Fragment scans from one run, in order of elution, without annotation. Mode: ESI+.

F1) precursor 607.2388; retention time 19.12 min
201.157 (68) / 271.205 (76) / 452.342 (53) /
542.294 (56) / 547.244 (100) / 548.253 (77) /
562.120 (72) / 579.279 (65) / 579.471 (53) /
604.095 (68)

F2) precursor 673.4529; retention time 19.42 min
95.083 (9) / 96.090 (6) / 105.069 (6) /
109.098 (8) / 123.116 (6) / 135.113 (7) /
159.109 (7) / 161.135 (6) / 169.081 (6) /
175.156 (6) / 189.094 (7) / 191.106 (6) /
195.136 (6) / 205.127 (6) / 207.130 (5) /
219.149 (6) / 231.130 (6) / 231.166 (6) /
255.209 (35) / 257.216 (6) / 273.221 (20) /
274.222 (9) / 275.237 (7) / 283.205 (9) /
284.205 (11) / 285.209 (6) / 301.214 (100) /
303.223 (8) / 319.221 (89) / 320.232 (15) /
335.217 (8) / 337.236 (12) / 379.139 (6) /
619.417 (10) / 637.443 (10) / 638.455 (9)

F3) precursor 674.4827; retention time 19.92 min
125.094 (9) / 145.098 (7) / 157.106 (13) /
159.115 (11) / 161.128 (7) / 163.152 (6) /
173.129 (6) / 175.124 (6) / 175.152 (10) /
177.122 (9) / 179.145 (6) / 201.156 (9) /
207.134 (6) / 209.145 (8) / 219.174 (6) /
241.167 (8) / 267.206 (7) / 273.221 (15) /
283.201 (6) / 285.228 (6) / 286.222 (13) /
301.216 (100) / 302.217 (32) / 302.324 (7) /
303.234 (79) / 304.232 (20) / 318.219 (6) /
319.229 (12) / 321.244 (43) / 322.234 (14) /
335.218 (19) / 336.229 (7) / 447.110 (8) /
621.451 (6) / 639.472 (11) / 641.521 (6)

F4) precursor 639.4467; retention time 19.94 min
81.069 (5) / 107.089 (5) / 109.127 (4) /
119.084 (4) / 121.103 (4) / 123.117 (6) /
125.094 (9) / 127.071 (4) / 131.084 (6) /
135.115 (4) / 145.110 (5) / 149.132 (6) /
151.108 (10) / 159.114 (14) / 161.133 (12) /
167.134 (4) / 177.123 (14) / 177.153 (8) /
179.142 (14) / 199.145 (4) / 201.160 (12) /
255.210 (8) / 257.220 (5) / 267.210 (13) /
273.219 (8) / 283.205 (19) / 285.221 (29) /
286.231 (8) / 287.226 (7) / 301.213 (82) /
301.328 (5) / 302.220 (19) / 303.232 (100) /
304.233 (10) / 321.241 (15) / 322.252 (8)

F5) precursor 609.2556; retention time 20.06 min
319.226 (15) / 489.186 (14) / 503.195 (14) /
531.237 (35) / 549.243 (23) / 550.550 (16) /
559.232 (15) / 577.245 (25) / 591.269 (100) /
591.341 (51) / 592.257 (22) / 607.317 (17)

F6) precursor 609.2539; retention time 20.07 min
149.131 (17) / 151.090 (15) / 490.875 (15) /
531.240 (36) / 531.318 (16) / 549.373 (16) /
550.256 (22) / 559.218 (27) / 568.351 (15) /
577.234 (22) / 591.277 (100) / 592.244 (44) /
592.335 (24)

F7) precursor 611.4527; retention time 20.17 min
67.058 (11) / 95.088 (18) / 175.149 (15) /
261.221 (12) / 275.195 (19) / 283.212 (9) /
301.210 (11) / 333.253 (14) / 335.255 (29) /
336.230 (10) / 378.246 (9) / 423.249 (9) /
537.400 (9) / 591.250 (21) / 592.256 (9) /
592.313 (21) / 609.267 (100) / 611.457 (44)

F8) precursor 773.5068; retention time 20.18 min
85.043 (6) / 109.100 (10) / 121.099 (9) /
172.124 (6) / 241.196 (7) / 255.252 (6) /
259.199 (26) / 259.244 (8) / 260.211 (13) /
261.231 (8) / 277.187 (8) / 332.288 (5) /
333.240 (22) / 335.257 (29) / 336.264 (8) /
347.252 (6) / 517.395 (7) / 593.454 (6) /
609.443 (6) / 611.464 (100) / 612.473 (28) /
613.487 (10) / 677.487 (6) / 755.471 (7) /
755.528 (6) / 756.577 (6) / 773.515 (22)

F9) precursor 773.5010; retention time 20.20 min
135.118 (4) / 204.089 (6) / 241.189 (9) /
257.271 (5) / 259.205 (17) / 260.219 (6) /
261.220 (8) / 333.239 (22) / 334.250 (5) /
335.258 (21) / 336.262 (6) / 351.246 (5) /
413.276 (5) / 477.358 (4) / 539.471 (7) /
593.430 (7) / 595.369 (4) / 609.404 (5) /
611.470 (100) / 612.465 (47) / 613.473 (13) /
737.512 (5) / 755.508 (9) / 758.658 (5) /
773.498 (16)

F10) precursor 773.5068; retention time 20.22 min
101.081 (8) / 184.075 (6) / 225.143 (5) /
235.219 (6) / 241.197 (7) / 259.201 (20) /
261.225 (6) / 316.262 (5) / 325.224 (8) /
333.240 (13) / 335.255 (40) / 336.262 (9) /
391.327 (5) / 395.284 (5) / 483.404 (5) /
593.461 (7) / 609.439 (6) / 610.447 (6) /
611.467 (100) / 612.471 (36) / 612.629 (6) /
613.472 (21) / 613.539 (9) / 613.591 (6) /
653.460 (5) / 738.511 (6) / 755.498 (8) /
755.581 (7) / 773.507 (11)

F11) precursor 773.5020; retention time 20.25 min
92.042 (6) / 109.109 (6) / 173.195 (6) /
184.074 (9) / 243.222 (7) / 259.209 (22) /
260.182 (7) / 333.241 (27) / 334.240 (10) /
335.260 (34) / 336.280 (11) / 361.268 (5) /
429.391 (5) / 527.384 (5) / 555.960 (5) /
589.165 (6) / 594.478 (5) / 611.460 (100) /
612.471 (36) / 613.477 (12) / 613.588 (5) /
653.450 (7) / 701.472 (6) / 755.517 (10) /
757.529 (5)

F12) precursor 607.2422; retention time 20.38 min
192.151 (83) / 303.246 (100) / 547.229 (83) /
548.217 (83) / 593.513 (85)

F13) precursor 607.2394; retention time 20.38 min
121.100 (46) / 143.081 (42) / 547.241 (100) /
572.457 (43)

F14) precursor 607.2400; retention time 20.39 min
79.064 (72) / 105.084 (66) / 161.127 (74) /
547.247 (100) / 580.342 (64)

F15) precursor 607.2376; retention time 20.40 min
135.114 (77) / 161.126 (75) / 233.153 (77) /
269.234 (95) / 547.221 (78) / 589.417 (100)

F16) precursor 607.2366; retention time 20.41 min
271.285 (61) / 547.227 (100)

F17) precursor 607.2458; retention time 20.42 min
159.117 (4) / 543.415 (4) / 547.217 (6) /
547.264 (6) / 548.244 (4) / 607.255 (100)

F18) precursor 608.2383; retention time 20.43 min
124.088 (60) / 233.153 (57) / 259.201 (71) /
286.206 (63) / 291.218 (100) / 378.203 (60) /
547.217 (97) / 576.432 (57)

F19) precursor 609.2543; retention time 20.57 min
109.103 (43) / 195.139 (54) / 531.291 (55) /
549.232 (37) / 564.261 (34) / 591.272 (100) /
591.359 (40) / 592.219 (46) / 592.275 (50)

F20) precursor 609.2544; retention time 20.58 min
239.212 (36) / 285.257 (29) / 531.265 (43) /
591.270 (100) / 592.263 (55) / 592.343 (45) /
607.205 (35)

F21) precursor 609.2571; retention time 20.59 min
215.171 (17) / 469.287 (18) / 549.264 (19) /
559.217 (21) / 560.420 (20) / 591.262 (100) /
592.245 (17) / 592.285 (34) / 607.240 (17)

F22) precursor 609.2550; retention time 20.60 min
241.172 (6) / 331.184 (6) / 531.235 (12) /
553.458 (5) / 591.251 (100) / 591.456 (5) /
592.251 (46) / 593.286 (9) / 597.574 (6)

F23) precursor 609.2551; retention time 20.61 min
340.991 (5) / 531.242 (17) / 532.243 (8) /
538.102 (6) / 549.289 (7) / 550.262 (8) /
559.226 (11) / 560.228 (5) / 578.225 (5) /
591.253 (100) / 591.414 (6) / 592.256 (43) /
593.252 (9) / 607.240 (9)

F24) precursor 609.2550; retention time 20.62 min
531.234 (12) / 531.305 (5) / 532.221 (4) /
549.240 (4) / 550.257 (6) / 559.234 (12) /
591.259 (100) / 591.430 (4) / 592.262 (41) /
593.258 (6)

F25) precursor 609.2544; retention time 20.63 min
531.235 (11) / 559.234 (9) / 591.256 (100) /
592.264 (35) / 593.257 (11)

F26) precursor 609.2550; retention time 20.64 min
531.231 (15) / 532.238 (5) / 550.261 (7) /
559.229 (13) / 560.236 (6) / 591.259 (100) /
592.256 (38) / 593.269 (10)

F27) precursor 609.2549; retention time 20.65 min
531.232 (14) / 550.253 (5) / 559.225 (9) /
591.261 (100) / 592.263 (36) / 593.269 (6)

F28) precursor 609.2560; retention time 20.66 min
531.239 (13) / 532.241 (5) / 550.252 (5) /
559.223 (8) / 591.258 (100) / 592.261 (42) /
593.257 (8)

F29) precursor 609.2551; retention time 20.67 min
531.239 (13) / 559.230 (10) / 560.238 (5) /
591.259 (100) / 592.261 (43) / 593.278 (6)

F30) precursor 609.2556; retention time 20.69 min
531.237 (13) / 549.249 (6) / 550.247 (6) /
559.233 (11) / 591.260 (100) / 592.257 (37)

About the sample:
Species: Eremophila linsmithii
Instrument: micrOTOF-Q II
Sample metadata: material: leaf extract; phylogenetic clade: h11; setting: eremean
Title: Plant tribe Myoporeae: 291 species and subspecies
